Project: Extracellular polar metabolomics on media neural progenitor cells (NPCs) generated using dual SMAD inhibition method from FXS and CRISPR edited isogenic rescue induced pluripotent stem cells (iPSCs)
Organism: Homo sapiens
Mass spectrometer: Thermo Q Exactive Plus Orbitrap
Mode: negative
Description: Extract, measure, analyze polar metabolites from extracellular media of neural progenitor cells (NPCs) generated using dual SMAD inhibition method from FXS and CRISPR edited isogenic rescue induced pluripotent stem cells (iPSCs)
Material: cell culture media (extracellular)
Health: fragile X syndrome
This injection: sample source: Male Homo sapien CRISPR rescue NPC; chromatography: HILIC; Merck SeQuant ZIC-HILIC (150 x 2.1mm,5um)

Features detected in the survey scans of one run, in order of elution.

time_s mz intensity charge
465 239.023 3.3e5 1
465 228.089 3.3e5 -
465 158.046 3.3e5 -
465 116.024 3.2e5 -
465 183.067 3.2e5 -
465 146.035 3.1e5 -
465 210.078 3.0e5 -
465 225.089 2.9e5 -
465 135.030 2.9e5 -
465 164.046 2.8e5 -
465 135.055 2.8e5 -
465 174.066 2.4e5 -
465 147.030 2.3e5 -
465 185.082 2.3e5 -
465 196.062 2.3e5 -
465 191.057 2.3e5 -
465 161.082 2.2e5 -
465 212.094 2.1e5 -
465 155.035 1.9e5 -
465 158.035 1.9e5 -
465 158.071 1.8e5 -
465 191.093 1.8e5 -
465 217.018 1.8e5 -
465 243.100 1.7e5 -
465 138.030 1.7e5 -
465 241.084 1.5e5 -
465 226.073 1.5e5 -
465 227.105 1.4e5 -
465 257.033 1.4e5 -
465 230.104 1.3e5 -
465 244.084 1.2e5 -
465 269.116 1.1e5 -
465 226.109 9.6e4 -
465 370.987 9.4e4 -
465 267.100 9.4e4 -
465 222.078 9.2e4 -
465 234.099 8.7e4 -
465 303.921 8.3e4 -
465 258.100 8.3e4 -
465 239.068 8.2e4 -
465 282.111 8.2e4 -
465 220.083 8.1e4 -
465 227.068 7.7e4 -
465 241.072 7.7e4 -
465 256.989 7.6e4 -
465 270.111 7.4e4 -
465 294.111 6.4e4 -
465 273.111 6.4e4 -
465 253.121 6.2e4 -
465 231.100 6.1e4 -
465 265.084 5.9e4 -
466 212.020 1.8e5 -
466 185.046 1.4e5 -
466 126.055 1.0e5 -
466 259.091 6.6e4 -
468 382.075 5.7e5 1
468 95.012 5.5e5 -
468 150.066 5.5e5 -
468 133.040 3.5e5 -
468 150.030 2.1e5 -
468 120.019 1.9e5 -
468 148.062 1.9e5 -
468 229.084 1.4e5 -
468 404.057 8.7e4 -
468 119.047 7.7e4 -
468 254.104 7.6e4 -
468 97.180 7.3e4 -
468 281.116 6.9e4 -
468 300.130 6.7e4 -
468 245.104 6.3e4 -
468 254.116 6.0e4 -
468 257.079 6.0e4 -
469 198.078 4.3e5 -
469 201.077 2.6e5 -
469 203.093 2.1e5 -
469 166.061 1.5e5 -
469 199.073 1.5e5 -
469 215.018 1.5e5 -
469 295.103 1.3e5 -
469 94.991 1.2e5 -
469 122.071 9.7e4 -
469 250.948 6.2e4 -
469 256.095 5.6e4 -
471 211.075 6.2e5 -
471 137.034 6.1e5 -
471 73.028 6.0e5 -
471 280.104 2.7e5 -
471 72.008 2.2e5 -
471 96.008 1.7e5 -
471 171.138 1.2e5 -
471 178.072 1.2e5 -
471 292.016 1.0e5 -
471 300.119 9.8e4 -
471 306.100 8.1e4 -
471 214.932 8.1e4 -
471 262.093 7.9e4 -
471 174.022 7.4e4 -
471 325.054 7.2e4 1
471 278.116 6.6e4 -
471 331.114 6.7e5 1
